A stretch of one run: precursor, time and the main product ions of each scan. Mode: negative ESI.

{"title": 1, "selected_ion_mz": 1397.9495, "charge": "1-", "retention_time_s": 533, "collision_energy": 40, "peaks": [[1397.9479, 1000], [253.2171, 855], [152.9948, 541], [281.2486, 371], [279.2328, 346], [671.4660, 251], [669.4509, 249], [389.2100, 167], [643.4354, 104], [697.4814, 93], [415.2253, 66], [96.9685, 61], [227.2011, 57], [417.2410, 50], [407.2211, 44], [251.2008, 34]]}

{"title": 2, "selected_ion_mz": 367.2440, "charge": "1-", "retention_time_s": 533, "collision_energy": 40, "peaks": [[307.0048, 1000], [112.8990, 963], [125.9489, 909]]}

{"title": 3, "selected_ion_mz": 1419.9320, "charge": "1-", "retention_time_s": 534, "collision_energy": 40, "peaks": [[1419.9308, 1000], [253.2174, 531], [281.2483, 262], [152.9947, 254], [279.2330, 177], [301.7893, 46], [251.2021, 40], [227.2023, 35], [798.6816, 27], [254.9450, 26], [565.1136, 24], [486.9896, 22]]}

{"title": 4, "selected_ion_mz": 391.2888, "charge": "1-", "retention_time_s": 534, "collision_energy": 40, "peaks": [[59.0125, 1000]]}

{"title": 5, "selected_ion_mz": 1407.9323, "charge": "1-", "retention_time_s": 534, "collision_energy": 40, "peaks": [[1407.9323, 1000], [253.2170, 593], [152.9949, 252], [267.2333, 249], [281.2485, 205], [254.9439, 61], [829.4365, 48], [214.9512, 45], [301.7942, 45], [389.2112, 44], [815.4288, 40], [231.9538, 29]]}

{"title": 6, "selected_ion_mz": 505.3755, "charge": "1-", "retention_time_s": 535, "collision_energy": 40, "peaks": [[59.0125, 1000], [445.3549, 62], [301.8026, 35]]}

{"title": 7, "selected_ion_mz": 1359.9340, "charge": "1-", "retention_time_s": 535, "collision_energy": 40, "peaks": [[1359.9342, 1000], [253.2171, 688], [152.9947, 400], [267.2324, 258], [281.2477, 243], [227.2012, 225], [631.4399, 191], [671.4638, 191], [645.4520, 125], [389.2101, 125], [685.4863, 113], [241.2182, 109], [657.4504, 88], [301.8123, 76], [96.9685, 65], [363.1963, 62], [617.4254, 60], [301.7721, 58]]}

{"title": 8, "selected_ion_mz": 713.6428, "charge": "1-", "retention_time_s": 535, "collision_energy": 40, "peaks": [[61.9870, 1000], [301.8068, 59]]}

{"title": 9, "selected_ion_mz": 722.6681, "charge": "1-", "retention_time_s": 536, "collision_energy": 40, "peaks": [[662.6459, 1000], [59.0125, 859], [406.4018, 420], [363.3652, 123], [692.7191, 105], [73.9595, 95], [290.3503, 94], [489.6643, 90], [98.0909, 87]]}

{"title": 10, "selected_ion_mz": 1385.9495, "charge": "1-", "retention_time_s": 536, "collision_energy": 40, "peaks": [[1385.9484, 1000], [253.2172, 915], [152.9949, 589], [267.2331, 404], [281.2486, 331], [657.4510, 250], [671.4655, 241], [389.2099, 169], [685.4817, 132], [643.4358, 118], [403.2254, 77], [96.9685, 71], [407.2193, 51], [417.2417, 38], [279.2325, 34], [153.9916, 31]]}

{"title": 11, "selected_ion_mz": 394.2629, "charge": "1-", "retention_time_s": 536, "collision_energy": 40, "peaks": [[61.9870, 1000], [301.7688, 376], [301.8082, 339], [59.0129, 178], [71.9363, 168], [64.8856, 152]]}

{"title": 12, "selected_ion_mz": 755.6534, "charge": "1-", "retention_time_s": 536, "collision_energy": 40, "peaks": [[61.9870, 1000], [301.7732, 43], [301.8129, 38]]}

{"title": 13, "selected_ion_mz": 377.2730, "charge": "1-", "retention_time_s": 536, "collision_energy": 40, "peaks": [[301.8038, 1000], [363.7070, 287], [284.4262, 281], [73.4938, 279], [132.4421, 269], [133.5657, 263], [213.7598, 244], [59.5421, 237], [53.4030, 227], [70.6350, 225]]}

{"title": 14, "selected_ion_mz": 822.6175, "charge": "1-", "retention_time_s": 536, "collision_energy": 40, "peaks": [[61.9871, 1000], [115.9194, 291], [301.7748, 130], [158.9748, 74], [301.8173, 59], [636.7466, 35], [277.7392, 33], [303.2193, 30]]}

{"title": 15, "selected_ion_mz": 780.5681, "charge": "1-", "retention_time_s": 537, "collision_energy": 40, "peaks": [[61.9870, 1000], [301.7985, 51], [342.2226, 46], [259.1390, 39], [56.0686, 33]]}

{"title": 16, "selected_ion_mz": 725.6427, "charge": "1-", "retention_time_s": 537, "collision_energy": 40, "peaks": [[61.9870, 1000]]}

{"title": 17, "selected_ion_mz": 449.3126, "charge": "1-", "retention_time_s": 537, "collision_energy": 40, "peaks": [[301.7866, 1000], [211.0921, 390], [235.1030, 369], [295.8966, 344]]}

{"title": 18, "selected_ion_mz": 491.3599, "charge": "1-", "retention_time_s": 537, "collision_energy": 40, "peaks": [[301.7837, 1000], [156.1290, 178], [160.0153, 151], [54.9855, 148]]}

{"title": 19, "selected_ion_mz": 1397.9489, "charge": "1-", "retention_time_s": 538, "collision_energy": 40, "peaks": [[1397.9460, 1000], [253.2174, 724], [152.9948, 533], [281.2483, 425], [669.4534, 260], [671.4649, 248], [279.2328, 241], [389.2105, 145], [643.4390, 101], [415.2265, 97], [417.2425, 91], [227.2018, 90], [251.2016, 82], [697.4851, 79], [96.9685, 72], [407.2215, 47], [301.7863, 42], [805.4639, 42]]}

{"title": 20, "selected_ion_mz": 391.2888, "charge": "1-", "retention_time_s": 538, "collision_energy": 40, "peaks": [[59.0125, 1000], [301.8060, 60]]}

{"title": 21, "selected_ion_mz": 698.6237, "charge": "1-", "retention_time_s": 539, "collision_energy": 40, "peaks": [[301.7794, 1000], [91.5250, 837], [96.9277, 822], [86.4272, 780], [250.2781, 780], [55.6171, 777], [79.2623, 749]]}

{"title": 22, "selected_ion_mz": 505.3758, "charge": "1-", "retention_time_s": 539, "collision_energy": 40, "peaks": [[59.0125, 1000], [301.7834, 219], [445.3526, 72]]}

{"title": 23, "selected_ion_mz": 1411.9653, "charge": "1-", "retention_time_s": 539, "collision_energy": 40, "peaks": [[1411.9640, 1000], [152.9949, 633], [253.2174, 609], [267.2330, 430], [279.2331, 417], [281.2487, 361], [671.4655, 181], [683.4654, 158], [685.4818, 152], [697.4800, 124], [657.4542, 117], [669.4547, 104], [389.2087, 98], [415.2261, 96], [403.2254, 65], [265.2189, 55], [417.2386, 52], [407.2192, 50]]}

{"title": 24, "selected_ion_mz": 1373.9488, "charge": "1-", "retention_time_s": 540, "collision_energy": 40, "peaks": [[1373.9492, 1000], [253.2173, 708], [281.2491, 638], [152.9950, 605], [227.2011, 552], [645.4508, 299], [671.4671, 274], [301.7924, 236], [389.2102, 98], [417.2414, 54], [363.1932, 53], [254.2200, 50], [96.9681, 48], [699.4952, 47], [1128.0757, 46], [1073.6299, 43], [407.2198, 41], [762.1105, 41]]}

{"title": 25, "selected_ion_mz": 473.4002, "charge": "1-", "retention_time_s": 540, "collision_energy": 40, "peaks": [[473.3995, 1000], [301.8004, 371]]}

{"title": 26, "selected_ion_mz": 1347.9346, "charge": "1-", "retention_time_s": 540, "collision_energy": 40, "peaks": [[1347.9298, 1000], [227.2013, 789], [281.2500, 489], [152.9946, 480], [645.4556, 431], [255.2334, 304], [301.7998, 303], [253.2183, 223], [363.1947, 171], [617.4212, 125], [673.4801, 100], [136.8456, 92], [135.0710, 80], [311.9091, 75], [374.3688, 74], [96.9680, 62]]}

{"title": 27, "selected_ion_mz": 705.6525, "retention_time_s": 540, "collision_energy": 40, "peaks": [[59.0126, 1000], [301.8038, 825], [317.2088, 529], [185.0179, 513], [259.7663, 503]]}

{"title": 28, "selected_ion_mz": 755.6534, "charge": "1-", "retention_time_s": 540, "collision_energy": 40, "peaks": [[61.9870, 1000], [301.7973, 122]]}

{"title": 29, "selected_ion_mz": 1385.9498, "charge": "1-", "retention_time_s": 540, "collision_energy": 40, "peaks": [[1385.9480, 1000], [253.2173, 873], [152.9949, 544], [267.2333, 423], [281.2486, 324], [657.4514, 215], [671.4648, 212], [643.4360, 121], [685.4847, 114], [389.2091, 114], [279.2336, 84], [227.2009, 75], [403.2261, 71], [301.7822, 64], [96.9684, 49], [241.2180, 47], [417.2401, 41], [713.4771, 38]]}

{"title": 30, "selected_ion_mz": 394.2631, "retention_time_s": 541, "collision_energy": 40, "peaks": [[61.9870, 1000], [234.1293, 151], [64.0544, 136], [98.8869, 132]]}

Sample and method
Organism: Homo sapiens; Rickettsia parkeri
Mass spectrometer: Thermo Q Exactive HF hybrid Orbitrap
Study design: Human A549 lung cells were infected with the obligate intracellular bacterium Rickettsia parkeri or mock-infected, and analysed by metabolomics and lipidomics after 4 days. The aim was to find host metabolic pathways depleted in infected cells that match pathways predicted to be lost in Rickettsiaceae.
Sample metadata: material: A549 cells; strain: A549; treatment: Rickettsia parkeri infection; time: 4 days
Title: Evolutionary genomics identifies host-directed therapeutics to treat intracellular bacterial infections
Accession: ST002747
